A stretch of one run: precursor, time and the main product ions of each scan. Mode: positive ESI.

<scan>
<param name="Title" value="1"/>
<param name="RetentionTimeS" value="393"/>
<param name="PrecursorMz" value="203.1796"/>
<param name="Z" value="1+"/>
<productMz>67.0549 69.0705 81.0704 83.0859 84.9601 91.0545 93.0703 95.0859 105.0702 107.0858 109.1015 112.9669 119.0856 121.1013 123.1170 133.1013 135.1166 147.1168 148.1202 161.1323 175.1483 203.1795</productMz>
<intensity>6 6 25 3 5 4 12 52 21 34 35 3 21 15 8 29 3 58 4 18 8 100</intensity>
</scan>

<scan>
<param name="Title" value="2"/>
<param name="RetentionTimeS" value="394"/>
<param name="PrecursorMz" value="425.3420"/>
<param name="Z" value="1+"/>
<productMz>69.0705 81.0704 83.0860 93.0703 95.0859 97.1016 107.0858 109.1015 119.0857 121.1014 123.1170 133.1012 135.1169 145.1010 147.1168 149.1325 161.1325 173.1325 175.1481 187.1481 189.1639 201.1639</productMz>
<intensity>45 74 39 42 100 56 82 89 73 91 44 77 63 41 62 50 41 39 87 97 79 45</intensity>
</scan>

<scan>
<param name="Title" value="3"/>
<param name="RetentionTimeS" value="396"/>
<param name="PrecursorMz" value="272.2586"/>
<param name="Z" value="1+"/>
<productMz>55.0550 57.0706 63.9390 67.0549 69.0705 71.0862 81.0704 83.0860 85.1017 93.0704 95.0859 97.0652 97.1016 100.0762 107.0860 109.1018 111.0807 111.1171 114.0916 121.1015 135.1169 149.1327</productMz>
<intensity>35 60 19 12 100 30 28 96 15 13 23 11 74 16 19 14 12 17 15 17 16 12</intensity>
</scan>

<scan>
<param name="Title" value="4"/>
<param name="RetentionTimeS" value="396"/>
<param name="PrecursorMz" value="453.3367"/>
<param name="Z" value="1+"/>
<productMz>81.0704 95.0859 107.0858 109.1014 119.0857 121.1015 123.1169 133.1012 135.1169 149.1324 161.1324 175.1480 177.1638 187.1483 189.1637 191.1793 201.1637 217.1586 389.3206 407.3307 435.3264 453.3367</productMz>
<intensity>14 35 20 18 16 17 15 15 15 17 13 23 13 12 36 13 12 27 11 41 26 100</intensity>
</scan>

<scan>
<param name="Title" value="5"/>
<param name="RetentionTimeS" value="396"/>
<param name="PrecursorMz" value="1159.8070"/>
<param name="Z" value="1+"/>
<productMz>226.1801 298.2120 325.2484 326.2518 396.3230 424.3169 425.3202 537.4010 622.4521</productMz>
<intensity>8 3 100 8 3 67 7 12 4</intensity>
</scan>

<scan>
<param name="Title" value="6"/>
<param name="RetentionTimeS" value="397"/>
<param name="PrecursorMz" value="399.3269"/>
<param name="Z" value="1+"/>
<productMz>81.0704 93.0704 95.0860 101.0600 107.0859 109.1015 119.0857 121.1014 123.1170 133.1014 135.1169 147.1170 149.1326 161.1328 163.1485 177.1273 189.1637 191.1432 191.1796 195.1380 203.1798 311.2947</productMz>
<intensity>39 22 100 15 38 47 22 52 17 22 54 28 45 20 19 23 15 17 46 18 14 41</intensity>
</scan>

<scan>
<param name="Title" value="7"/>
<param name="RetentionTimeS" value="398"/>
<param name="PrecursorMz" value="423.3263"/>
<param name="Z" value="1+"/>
<productMz>69.0705 81.0704 89.0602 95.0860 105.0703 107.0859 109.1015 119.0857 121.1014 123.1171 133.1012 135.1170 145.1013 147.1169 149.1327 159.1168 173.1328 175.1484 177.1641 187.1485 189.1637 201.1637</productMz>
<intensity>33 56 73 100 40 62 71 62 60 33 52 41 58 49 36 47 49 56 37 66 60 48</intensity>
</scan>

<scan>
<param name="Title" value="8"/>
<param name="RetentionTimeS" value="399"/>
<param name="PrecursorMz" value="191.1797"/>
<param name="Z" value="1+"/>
<productMz>55.0550 57.0707 64.0763 67.0550 69.0705 79.0548 81.0705 83.0861 93.0704 95.0860 97.1016 107.0859 109.1016 121.1015 122.1049 123.1171 135.1170 136.1204 147.1171 149.1327 173.1327 191.1796</productMz>
<intensity>8 5 6 4 29 5 12 17 26 75 12 44 41 88 4 7 75 5 4 23 4 100</intensity>
</scan>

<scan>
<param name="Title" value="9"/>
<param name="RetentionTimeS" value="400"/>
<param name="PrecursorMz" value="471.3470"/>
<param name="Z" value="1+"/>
<productMz>69.0705 81.0703 95.0858 97.1016 107.0856 109.1015 119.0857 121.1014 133.1012 135.1171 145.1013 147.1170 149.1323 173.1325 175.1476 187.1482 189.1636 201.1640 203.1800 205.1581 407.3315 425.3410</productMz>
<intensity>24 32 59 24 42 59 31 48 39 32 24 39 24 30 32 47 41 39 25 35 100 89</intensity>
</scan>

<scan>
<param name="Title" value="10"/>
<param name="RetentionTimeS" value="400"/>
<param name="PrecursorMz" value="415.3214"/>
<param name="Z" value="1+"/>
<productMz>64.0893 69.0704 81.0704 95.0859 107.0859 109.1015 119.0856 121.1014 133.1011 135.0805 135.1169 145.1008 147.1168 149.1324 159.1165 161.1325 173.1325 177.1274 187.1480 191.1432 195.1376 205.1587</productMz>
<intensity>34 27 48 100 48 63 34 69 48 27 55 25 46 44 40 43 57 39 26 74 31 34</intensity>
</scan>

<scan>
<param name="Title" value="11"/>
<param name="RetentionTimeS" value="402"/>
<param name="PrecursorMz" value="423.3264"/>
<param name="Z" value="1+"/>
<productMz>69.0705 81.0704 89.0601 95.0859 105.0701 107.0858 109.1014 119.0856 121.1013 123.1165 133.1009 135.1166 145.1012 147.1169 149.1325 159.1166 163.1480 173.1322 175.1479 187.1478 189.1638 207.1741</productMz>
<intensity>51 71 37 91 62 75 93 64 78 39 60 58 55 54 82 38 39 50 50 100 65 37</intensity>
</scan>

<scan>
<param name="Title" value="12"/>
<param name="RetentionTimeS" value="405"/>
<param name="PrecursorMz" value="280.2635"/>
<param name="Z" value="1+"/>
<productMz>55.0549 57.0705 67.0548 69.0705 81.0704 83.0860 93.0703 95.0859 97.1015 107.0857 109.1014 114.0915 119.0856 121.1013 123.1169 133.1012 135.1168 147.1166 149.1325 161.1323 245.2262 263.2366</productMz>
<intensity>23 18 67 51 97 45 20 100 34 17 52 13 14 22 31 19 15 15 14 14 21 17</intensity>
</scan>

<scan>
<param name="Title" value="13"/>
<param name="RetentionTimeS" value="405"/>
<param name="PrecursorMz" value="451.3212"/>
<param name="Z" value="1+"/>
<productMz>81.0703 89.0602 95.0859 105.0700 107.0858 109.1013 119.0856 121.1011 133.1014 135.0801 145.1004 147.1170 159.1169 173.1330 175.1483 187.1482 189.1638 199.1487 201.1639 363.2677 378.2911 451.3211</productMz>
<intensity>8 6 10 6 7 8 13 8 8 9 7 6 7 7 8 9 11 6 12 9 22 100</intensity>
</scan>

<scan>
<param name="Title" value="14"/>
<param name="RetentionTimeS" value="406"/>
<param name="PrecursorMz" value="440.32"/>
<productMz>60.0451 69.0705 81.0704 83.0862 95.0860 107.0858 109.1014 119.0858 121.1014 123.1172 133.1013 135.1169 147.1171 149.1324 173.1324 175.1474 177.1640 187.1479 203.1432 203.1794 205.1588 440.3228</productMz>
<intensity>53 33 53 26 83 61 59 41 69 33 49 36 31 36 27 27 26 29 100 26 51 34</intensity>
</scan>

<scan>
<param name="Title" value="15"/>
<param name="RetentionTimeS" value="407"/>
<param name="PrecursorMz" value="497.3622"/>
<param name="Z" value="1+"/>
<productMz>69.0704 81.0703 95.0859 105.0701 107.0857 109.1014 119.0856 121.1013 133.1012 135.1169 147.1167 149.1323 159.1168 161.1324 173.1323 175.1481 187.1481 189.1637 201.1635 203.1792 217.1947 497.3626</productMz>
<intensity>39 67 100 48 75 77 71 77 80 37 82 37 54 75 49 51 43 43 48 58 44 100</intensity>
</scan>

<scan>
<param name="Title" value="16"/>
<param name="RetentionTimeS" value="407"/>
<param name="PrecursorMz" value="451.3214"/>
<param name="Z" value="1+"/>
<productMz>81.0704 89.0602 95.0859 107.0858 109.1013 119.0858 121.1014 133.1013 135.0805 135.1168 145.1012 147.1167 159.1169 161.1326 173.1323 175.1121 175.1480 187.1480 189.1634 199.1484 201.1637 203.1434</productMz>
<intensity>61 35 80 60 49 100 58 73 73 37 51 55 50 48 42 36 49 69 58 36 76 37</intensity>
</scan>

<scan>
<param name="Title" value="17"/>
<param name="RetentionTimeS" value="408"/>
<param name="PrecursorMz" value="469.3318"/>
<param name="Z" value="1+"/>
<productMz>95.0860 99.0444 107.0859 109.1015 119.0857 121.1014 133.1013 139.0754 175.1117 187.1482 189.1638 205.1590 215.1431 217.1588 229.1588 230.1624 231.1743 233.1537 247.1692 433.3105 451.3205 469.3315</productMz>
<intensity>10 13 9 10 12 15 14 8 20 8 11 10 26 9 100 10 12 41 20 9 27 13</intensity>
</scan>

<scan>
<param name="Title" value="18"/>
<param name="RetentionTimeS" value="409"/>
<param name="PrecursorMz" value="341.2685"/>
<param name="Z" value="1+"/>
<productMz>57.0705 67.0549 69.0706 71.0862 79.0545 81.0705 83.0860 93.0703 95.0860 97.0652 97.1015 107.0857 109.1017 119.0854 121.1015 123.1170 133.1015 135.1168 149.1323 218.8681 308.8964 341.2668</productMz>
<intensity>17 22 26 7 6 37 20 19 33 7 17 21 23 13 24 14 27 13 12 12 6 100</intensity>
</scan>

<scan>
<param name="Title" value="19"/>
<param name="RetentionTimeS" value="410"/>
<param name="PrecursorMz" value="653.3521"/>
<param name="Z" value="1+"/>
<productMz>137.0573 197.0786 251.1255 252.1275 311.1466 312.1498 365.1938 366.1966 425.2148 479.2623 480.2669 539.2817</productMz>
<intensity>10 24 100 5 43 3 83 7 14 16 3 4</intensity>
</scan>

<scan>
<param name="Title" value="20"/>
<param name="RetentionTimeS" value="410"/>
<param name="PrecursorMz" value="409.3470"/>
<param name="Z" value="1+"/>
<productMz>81.0704 93.0704 95.0859 105.0702 107.0858 109.1015 119.0857 121.1014 123.1169 133.1012 135.1169 147.1168 149.1325 161.1324 163.1481 175.1482 177.1638 187.1482 189.1637 191.1795 203.1794 205.1588</productMz>
<intensity>28 21 81 19 57 49 25 60 17 32 31 31 72 21 44 48 100 31 38 16 99 78</intensity>
</scan>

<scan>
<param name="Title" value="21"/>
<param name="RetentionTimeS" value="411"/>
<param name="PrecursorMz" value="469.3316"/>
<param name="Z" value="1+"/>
<productMz>63.9315 81.0704 89.0602 93.0704 95.0859 105.0701 107.0859 109.1014 119.0857 121.1012 133.1013 135.1168 147.1167 175.1481 187.1481 189.1638 205.1584 215.1428 217.1586 229.1586 233.1535 451.3201</productMz>
<intensity>38 34 30 23 45 24 35 34 47 38 39 25 38 35 37 41 35 34 25 100 69 27</intensity>
</scan>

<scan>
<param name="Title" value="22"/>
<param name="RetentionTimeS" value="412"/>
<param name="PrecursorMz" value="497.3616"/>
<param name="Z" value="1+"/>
<productMz>81.0704 95.0859 105.0701 107.0859 109.1013 119.0857 121.1013 123.1171 133.1013 135.1169 145.1006 147.1169 149.1325 159.1173 161.1325 173.1330 175.1479 187.1479 189.1636 201.1638 203.1796 497.3651</productMz>
<intensity>65 99 69 84 93 96 84 39 85 62 43 91 44 70 85 44 79 67 49 60 66 100</intensity>
</scan>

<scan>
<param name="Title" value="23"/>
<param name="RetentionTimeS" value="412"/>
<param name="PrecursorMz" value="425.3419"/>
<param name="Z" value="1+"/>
<productMz>69.0705 81.0704 83.0860 95.0859 97.1016 107.0858 109.1015 119.0858 121.1013 123.1170 133.1012 135.1169 145.1013 147.1168 149.1325 159.1168 161.1323 175.1483 177.1637 187.1482 189.1638 201.1637</productMz>
<intensity>37 59 33 100 52 63 74 41 61 34 39 43 35 38 34 34 30 48 47 37 39 33</intensity>
</scan>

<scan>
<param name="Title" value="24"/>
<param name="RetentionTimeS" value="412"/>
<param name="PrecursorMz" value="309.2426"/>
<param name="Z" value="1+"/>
<productMz>55.0549 67.0548 69.0704 79.0547 81.0339 81.0704 83.0859 93.0704 95.0495 95.0859 97.1017 105.0704 107.0857 109.1015 119.0859 121.1015 123.1169 125.0962 133.1010 147.1169 151.1116 277.2153</productMz>
<intensity>32 72 83 53 53 100 34 80 49 42 34 37 61 64 28 30 26 38 47 35 98 31</intensity>
</scan>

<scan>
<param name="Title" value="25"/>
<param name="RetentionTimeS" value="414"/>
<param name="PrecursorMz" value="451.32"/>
<productMz>81.0705 95.0859 105.0702 107.0859 109.1015 119.0858 121.1014 133.1013 145.1009 147.1169 159.1171 161.1327 173.1324 175.1483 187.1479 189.1635 201.1642 203.1427 215.1431 229.1586 233.1535 451.3209</productMz>
<intensity>62 100 51 66 73 100 80 81 65 55 71 47 55 89 62 98 77 55 67 59 50 90</intensity>
</scan>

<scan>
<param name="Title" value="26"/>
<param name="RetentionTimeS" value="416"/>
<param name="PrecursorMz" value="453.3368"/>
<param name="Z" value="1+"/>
<productMz>63.9380 81.0704 95.0859 107.0858 109.1014 119.0856 121.1013 133.1013 135.0804 147.1168 161.1325 175.1121 175.1480 177.1638 187.1483 189.1638 191.1792 201.1636 203.1794 205.1586 215.1794 261.1850</productMz>
<intensity>20 20 32 15 21 27 23 29 54 17 16 16 29 29 20 100 17 21 70 33 20 37</intensity>
</scan>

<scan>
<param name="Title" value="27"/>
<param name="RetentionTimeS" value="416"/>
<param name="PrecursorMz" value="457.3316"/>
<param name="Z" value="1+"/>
<productMz>63.9722 81.0705 93.0701 95.0859 107.0858 109.1014 119.0858 121.1014 123.1169 133.1012 135.1169 147.1168 149.1328 159.1167 161.1324 163.1481 175.1482 189.1636 191.1792 203.1424 203.1794 217.1587</productMz>
<intensity>33 21 16 57 52 47 33 43 21 35 26 27 23 24 62 20 19 30 17 15 23 100</intensity>
</scan>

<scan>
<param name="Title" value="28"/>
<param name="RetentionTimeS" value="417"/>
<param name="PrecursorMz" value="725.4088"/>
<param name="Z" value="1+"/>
<productMz>63.9306 137.0574 155.0677 251.1253 252.1282 269.1358 270.1395 365.1935 366.1970 383.2041 479.2610 480.2645 497.2723 593.3271 611.3395</productMz>
<intensity>6 10 9 100 5 46 3 96 9 33 21 2 10 3 3</intensity>
</scan>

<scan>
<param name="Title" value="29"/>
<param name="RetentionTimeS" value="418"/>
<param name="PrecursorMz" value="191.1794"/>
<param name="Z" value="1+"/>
<productMz>55.0549 57.0705 63.9735 67.0548 69.0704 79.0545 81.0704 83.0860 93.0702 95.0859 96.0892 97.1015 107.0858 109.1014 121.1013 122.1043 123.1169 135.1168 136.1201 149.1324 163.1476 191.1793</productMz>
<intensity>6 3 3 3 25 3 11 15 21 68 3 10 38 33 77 4 8 65 4 15 3 100</intensity>
</scan>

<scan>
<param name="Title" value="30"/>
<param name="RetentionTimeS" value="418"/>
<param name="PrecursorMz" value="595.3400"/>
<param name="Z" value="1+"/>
<productMz>261.0786 262.0851 263.0910 280.0969 281.1045 294.0757 447.2169 449.2347 450.2417 451.2503 452.2513 463.2519 465.2667 466.2687 467.2824 468.2852 491.2575 493.2787 511.2718 513.2847 529.2812 531.2976</productMz>
<intensity>12 26 7 19 10 49 10 31 22 30 6 12 66 12 100 15 15 7 16 5 9 33</intensity>
</scan>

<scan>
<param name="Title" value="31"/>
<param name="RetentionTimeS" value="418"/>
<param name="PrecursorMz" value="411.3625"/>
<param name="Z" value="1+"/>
<productMz>69.0705 81.0704 93.0703 95.0859 107.0858 109.1015 119.0857 121.1014 123.1170 133.1014 135.1169 147.1168 149.1325 161.1325 163.1481 175.1482 177.1638 187.1482 189.1638 191.1793 203.1795 411.3625</productMz>
<intensity>21 50 25 91 57 46 25 58 27 24 38 24 59 30 100 29 41 20 52 22 48 20</intensity>
</scan>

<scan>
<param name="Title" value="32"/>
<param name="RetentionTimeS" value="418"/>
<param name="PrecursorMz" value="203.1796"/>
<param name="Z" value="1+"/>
<productMz>55.0549 67.0548 69.0705 81.0704 83.0860 91.0546 93.0703 95.0859 105.0702 107.0858 109.1014 119.0857 121.1013 123.1170 133.1012 134.1045 135.1169 147.1168 159.1163 161.1325 175.1481 203.1794</productMz>
<intensity>5 5 9 15 5 5 9 43 23 27 30 33 20 6 51 3 6 54 3 24 10 100</intensity>
</scan>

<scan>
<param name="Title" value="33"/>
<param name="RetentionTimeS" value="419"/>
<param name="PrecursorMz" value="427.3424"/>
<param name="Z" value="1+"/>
<productMz>55.0549 57.0342 57.0706 67.0549 69.0705 71.0862 81.0704 83.0861 85.1017 93.0703 95.0859 97.0652 97.1016 107.0859 109.1015 111.0807 111.1171 121.1013 123.1170 125.0962 135.1169 149.1325</productMz>
<intensity>24 31 71 44 67 60 82 77 39 26 100 24 63 26 49 18 22 55 30 17 51 34</intensity>
</scan>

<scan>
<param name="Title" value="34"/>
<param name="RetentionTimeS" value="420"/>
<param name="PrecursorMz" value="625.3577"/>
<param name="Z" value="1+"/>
<productMz>137.0576 155.0681 251.1259 252.1287 265.1415 266.1447 269.1365 270.1399 365.1946 379.2098 380.2126 383.2046 493.2797 497.2732 625.3559</productMz>
<intensity>12 14 100 5 76 4 82 2 29 79 9 45 15 8 5</intensity>
</scan>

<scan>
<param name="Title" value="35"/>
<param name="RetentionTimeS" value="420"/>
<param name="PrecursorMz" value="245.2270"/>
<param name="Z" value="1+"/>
<productMz>67.0550 69.0706 79.0549 81.0706 91.0548 93.0705 95.0862 105.0705 107.0861 109.1017 119.0860 121.1017 123.1172 133.1015 135.1172 147.1171 149.1328 161.1328 163.1484 175.1485 189.1640 245.2270</productMz>
<intensity>37 26 27 56 30 45 64 25 41 36 44 63 18 73 26 55 31 82 39 52 22 100</intensity>
</scan>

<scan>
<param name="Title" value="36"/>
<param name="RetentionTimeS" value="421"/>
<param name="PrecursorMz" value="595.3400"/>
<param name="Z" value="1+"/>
<productMz>63.9695 245.0468 245.0831 261.0783 262.0859 263.0945 280.0969 281.1055 294.0766 432.1938 434.2101 447.2215 449.2361 450.2415 451.2513 452.2556 463.2559 465.2686 466.2684 467.2837 468.2870 531.3010</productMz>
<intensity>16 11 9 15 27 9 24 17 44 10 7 13 60 22 31 7 10 41 6 100 18 11</intensity>
</scan>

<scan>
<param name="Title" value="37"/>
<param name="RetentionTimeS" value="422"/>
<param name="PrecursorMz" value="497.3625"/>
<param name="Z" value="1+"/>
<productMz>69.0705 81.0705 83.0859 93.0702 95.0859 107.0856 109.1014 119.0857 121.1013 133.1013 135.1172 145.1013 147.1165 159.1168 161.1322 171.1169 173.1325 189.1642 213.1638 225.1636 271.1696 497.3631</productMz>
<intensity>74 70 30 31 95 57 100 44 42 63 39 45 39 44 31 36 32 31 33 35 40 86</intensity>
</scan>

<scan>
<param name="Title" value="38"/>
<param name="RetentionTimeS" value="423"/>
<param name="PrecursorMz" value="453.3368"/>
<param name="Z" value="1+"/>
<productMz>81.0703 93.0701 95.0858 107.0857 109.1014 119.0856 121.1012 133.1012 135.1168 145.1010 147.1165 149.1325 159.1167 161.1323 173.1321 175.1480 177.1637 187.1480 189.1638 201.1634 205.1585 229.1588</productMz>
<intensity>100 40 83 84 83 70 79 76 49 42 50 55 43 49 43 80 52 51 58 72 48 36</intensity>
</scan>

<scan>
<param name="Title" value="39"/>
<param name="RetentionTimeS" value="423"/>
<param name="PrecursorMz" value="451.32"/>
<productMz>69.0342 95.0860 105.0703 107.0859 109.1016 119.0859 121.1014 133.1014 137.0963 145.1013 147.1169 149.0961 159.1170 173.1325 175.1483 187.1483 189.1638 199.1483 201.1638 215.1431 217.1589 405.3155</productMz>
<intensity>75 92 56 60 50 84 59 71 52 100 56 61 87 51 85 84 96 69 90 49 59 52</intensity>
</scan>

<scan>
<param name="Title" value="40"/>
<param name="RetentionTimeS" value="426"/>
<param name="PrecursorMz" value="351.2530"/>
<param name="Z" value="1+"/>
<productMz>67.0548 81.0705 89.0601 91.0546 93.0703 95.0495 95.0858 105.0702 107.0859 109.1013 119.0858 121.0649 121.1013 123.0443 133.1013 135.1169 151.1123 161.0960 162.0995 179.1066 180.1101 197.1170</productMz>
<intensity>3 5 3 6 27 4 7 8 49 7 8 12 5 4 57 22 5 55 5 100 6 4</intensity>
</scan>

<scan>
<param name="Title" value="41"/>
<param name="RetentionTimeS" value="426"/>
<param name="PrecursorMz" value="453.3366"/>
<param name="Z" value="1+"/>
<productMz>81.0704 93.0702 95.0858 105.0702 107.0860 109.1014 119.0858 121.1014 133.1014 135.1169 145.1013 147.1170 159.1171 161.1326 163.1479 173.1325 175.1482 177.1637 187.1479 189.1638 201.1638 295.2420</productMz>
<intensity>100 41 65 42 87 49 62 87 70 48 50 58 60 53 36 54 81 38 81 50 96 81</intensity>
</scan>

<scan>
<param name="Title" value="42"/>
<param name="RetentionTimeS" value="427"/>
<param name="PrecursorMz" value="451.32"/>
<productMz>63.9359 81.0705 95.0860 107.0859 109.1015 119.0856 121.1014 133.1015 135.1169 145.1012 147.1169 149.1326 159.1169 161.1331 163.1481 173.1324 175.1480 187.1481 189.1637 199.1485 201.1639 405.3148</productMz>
<intensity>53 53 100 67 55 66 55 63 45 58 53 62 62 41 69 55 67 65 65 52 51 50</intensity>
</scan>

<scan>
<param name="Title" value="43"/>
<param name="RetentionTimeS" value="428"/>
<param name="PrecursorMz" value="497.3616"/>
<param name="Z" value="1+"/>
<productMz>67.0547 69.0705 81.0703 93.0702 95.0857 107.0856 109.1013 119.0856 121.1016 123.1170 133.1014 135.1166 145.1010 147.1171 159.1165 161.1320 173.1326 189.1640 201.1638 203.1790 271.1692 497.3617</productMz>
<intensity>17 38 44 25 59 31 52 28 37 27 25 28 22 29 21 21 25 18 20 21 16 100</intensity>
</scan>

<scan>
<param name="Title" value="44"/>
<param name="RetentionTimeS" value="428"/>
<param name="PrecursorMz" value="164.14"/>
<productMz>72.9377 90.9481 99.9485 107.0857 113.9639 115.9428 131.9742 133.9536 164.1433</productMz>
<intensity>20 9 2 3 81 2 21 2 100</intensity>
</scan>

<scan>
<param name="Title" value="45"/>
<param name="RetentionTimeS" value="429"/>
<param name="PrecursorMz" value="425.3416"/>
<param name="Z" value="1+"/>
<productMz>69.0705 81.0704 83.0860 93.0704 95.0859 105.0702 107.0858 109.1015 119.0857 121.1013 123.1171 133.1013 135.1169 145.1012 147.1168 149.1323 161.1323 163.1481 175.1480 187.1481 189.1638 425.3431</productMz>
<intensity>43 59 31 34 100 36 60 78 54 70 38 57 46 43 51 40 42 42 45 62 75 39</intensity>
</scan>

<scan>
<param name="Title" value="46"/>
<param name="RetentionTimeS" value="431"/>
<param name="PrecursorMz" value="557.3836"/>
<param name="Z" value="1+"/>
<productMz>81.0705 89.0603 95.0860 107.0859 109.1015 119.0860 133.1013 135.1170 145.1014 147.1171 159.1173 161.1328 175.1482 177.1643 187.1480 189.1638 190.1673 191.1803 201.1638 203.1795 215.1801 497.3617</productMz>
<intensity>6 12 11 7 10 7 11 6 7 12 9 8 6 7 23 100 8 6 24 55 6 6</intensity>
</scan>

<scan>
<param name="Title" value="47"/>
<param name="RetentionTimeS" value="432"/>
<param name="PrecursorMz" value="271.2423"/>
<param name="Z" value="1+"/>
<productMz>81.0704 95.0860 105.0702 107.0859 109.1015 119.0857 121.1015 123.1171 133.1013 135.1168 145.1014 147.1169 149.1324 159.1168 161.1326 163.1480 175.1481 187.1482 189.1640 201.1639 215.1796 271.2419</productMz>
<intensity>40 52 28 33 47 35 33 27 27 25 20 38 35 23 32 25 31 20 18 27 40 100</intensity>
</scan>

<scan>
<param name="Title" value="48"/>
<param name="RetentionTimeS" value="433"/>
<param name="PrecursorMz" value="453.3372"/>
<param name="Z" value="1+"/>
<productMz>81.0706 95.0861 105.0704 107.0860 109.1016 119.0859 121.1015 133.1013 135.1169 145.1013 147.1169 149.0963 159.1169 175.1483 177.1640 187.1484 189.1639 191.1793 199.1481 201.1640 203.1796 217.1592</productMz>
<intensity>22 37 18 33 18 39 40 42 19 22 29 19 27 32 36 30 100 22 19 37 19 22</intensity>
</scan>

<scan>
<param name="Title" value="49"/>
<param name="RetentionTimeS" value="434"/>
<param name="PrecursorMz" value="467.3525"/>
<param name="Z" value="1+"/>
<productMz>81.0705 83.0497 95.0860 107.0859 109.1016 119.0858 121.1015 133.1013 135.1171 145.1014 147.1169 149.1327 159.1170 163.1483 173.1328 175.1485 185.1326 187.1483 189.1638 201.1642 217.1590 309.2577</productMz>
<intensity>21 100 36 26 27 19 41 19 31 31 21 14 19 15 24 21 16 30 18 21 17 63</intensity>
</scan>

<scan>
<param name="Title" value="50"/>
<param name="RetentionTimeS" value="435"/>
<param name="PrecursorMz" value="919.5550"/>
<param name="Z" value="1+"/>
<productMz>181.0106 206.9900 225.0005 443.2771 471.2719 472.2754</productMz>
<intensity>6 13 35 4 100 15</intensity>
</scan>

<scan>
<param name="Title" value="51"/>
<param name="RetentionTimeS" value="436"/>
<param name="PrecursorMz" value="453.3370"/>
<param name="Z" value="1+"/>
<productMz>81.0705 95.0860 105.0704 107.0859 109.1016 119.0858 121.1015 133.1014 135.1172 145.1013 147.1170 159.1169 161.1325 175.1483 177.1637 187.1483 189.1641 191.1794 199.1483 201.1644 217.1587 219.1745</productMz>
<intensity>37 52 27 50 39 59 48 66 38 31 29 38 26 49 31 35 100 40 29 49 26 32</intensity>
</scan>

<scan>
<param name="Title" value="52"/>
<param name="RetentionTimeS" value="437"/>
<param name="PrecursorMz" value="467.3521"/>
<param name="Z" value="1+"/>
<productMz>81.0705 95.0860 105.0703 107.0859 109.1015 119.0858 121.1015 133.1013 135.1170 145.1012 147.1169 149.1327 161.1328 163.1486 173.1327 175.1483 187.1482 189.1638 191.1796 209.1902 217.1584 277.1800</productMz>
<intensity>27 69 49 29 33 49 40 38 37 13 38 30 18 13 16 32 16 87 100 23 16 54</intensity>
</scan>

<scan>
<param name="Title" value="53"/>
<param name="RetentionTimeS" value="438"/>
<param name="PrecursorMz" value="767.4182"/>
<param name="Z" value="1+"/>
<productMz>137.0572 197.0784 251.1251 252.1286 311.1463 312.1506 365.1932 366.1961 425.2141 479.2614 480.2656 539.2809 593.3300</productMz>
<intensity>8 17 100 6 35 3 100 8 16 28 3 4 5</intensity>
</scan>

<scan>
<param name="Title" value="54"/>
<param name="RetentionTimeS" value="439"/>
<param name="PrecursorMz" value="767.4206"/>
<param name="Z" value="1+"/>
<productMz>137.0575 197.0789 251.1258 252.1291 311.1470 312.1508 365.1941 366.1976 367.1995 425.2157 426.2175 479.2624 480.2661 539.2881 593.3315 594.3348</productMz>
<intensity>9 18 100 19 37 6 94 28 2 16 4 20 9 3 3 2</intensity>
</scan>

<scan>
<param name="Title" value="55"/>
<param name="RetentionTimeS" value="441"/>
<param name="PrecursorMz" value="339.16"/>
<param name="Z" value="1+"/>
<productMz>132.9955 144.9958 155.0166 159.0114 167.0166 169.0322 171.0116 172.9906 173.0265 174.9904 176.9854 185.0274 187.0063 189.0060 190.0090 191.0011 201.0219 203.0015 205.0166 213.0220 227.0374 241.0525</productMz>
<intensity>13 14 12 22 16 15 21 31 15 12 55 13 46 19 12 100 18 14 26 12 18 11</intensity>
</scan>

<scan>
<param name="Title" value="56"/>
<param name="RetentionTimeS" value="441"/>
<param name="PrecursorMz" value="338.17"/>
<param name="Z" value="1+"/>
<productMz>131.0004 143.0002 153.0211 155.0005 157.0160 165.0210 167.0366 169.0161 170.9954 171.0316 172.9906 174.9902 176.9855 183.0317 185.0111 187.0065 189.0058 191.0009 199.0264 203.0217 211.0264 225.0423</productMz>
<intensity>21 18 13 13 24 17 20 25 35 17 13 62 20 13 45 15 100 35 23 21 14 21</intensity>
</scan>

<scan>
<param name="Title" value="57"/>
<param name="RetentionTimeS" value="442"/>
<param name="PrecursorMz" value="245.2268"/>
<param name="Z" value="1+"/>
<productMz>57.0705 67.0548 69.0705 81.0704 91.0546 93.0703 95.0859 105.0701 107.0857 109.1014 119.0856 121.1013 123.1169 133.1012 135.1168 147.1167 149.1324 161.1323 163.1479 175.1480 189.1635 245.2262</productMz>
<intensity>16 32 20 44 28 33 61 39 33 34 50 43 19 79 30 64 33 58 35 48 30 100</intensity>
</scan>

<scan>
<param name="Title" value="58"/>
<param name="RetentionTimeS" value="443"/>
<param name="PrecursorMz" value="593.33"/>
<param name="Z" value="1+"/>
<productMz>245.0472 247.0632 261.0788 278.0813 279.0894 395.1890 430.1813 432.1964 434.2123 445.2068 447.2202 448.2278 449.2356 450.2400 461.2365 463.2530 464.2585 465.2688 466.2712 489.2422 509.2597 529.2832</productMz>
<intensity>27 16 11 11 38 12 21 21 11 23 100 73 46 11 22 73 13 87 15 10 13 19</intensity>
</scan>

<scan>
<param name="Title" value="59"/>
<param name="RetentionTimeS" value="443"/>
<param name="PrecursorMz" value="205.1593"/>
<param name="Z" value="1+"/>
<productMz>69.0706 93.0705 95.0862 105.0703 107.0861 109.1018 113.9642 119.0860 121.1016 133.1016 135.1174 137.0964 145.1016 147.1171 149.0964 159.1172 161.1330 163.1121 163.1484 164.1154 187.1486 205.1592</productMz>
<intensity>5 5 6 3 22 3 12 11 17 4 5 3 8 5 11 3 8 100 11 7 9 22</intensity>
</scan>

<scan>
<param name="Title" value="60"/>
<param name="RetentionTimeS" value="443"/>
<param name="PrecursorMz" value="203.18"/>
<productMz>55.0551 67.0551 69.0706 81.0706 83.0863 91.0547 93.0705 95.0862 105.0704 107.0861 109.1017 119.0860 121.1016 123.1172 133.1016 134.1049 147.1172 148.1207 160.1232 161.1329 175.1488 203.1800</productMz>
<intensity>6 5 13 15 7 5 10 47 29 26 35 50 17 5 93 7 63 5 4 31 13 100</intensity>
</scan>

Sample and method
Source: Euphorbiaceae
Mass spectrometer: Q-Exactive Plus
Preparation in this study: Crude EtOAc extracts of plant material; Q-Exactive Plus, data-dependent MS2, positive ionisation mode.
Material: plant crude extract
Extract: ethyl acetate
Method: Q-Exactive Plus, ddMS2, positive mode
Setting: New Caledonia
Project: New Caledonian Euphorbiaceae part1
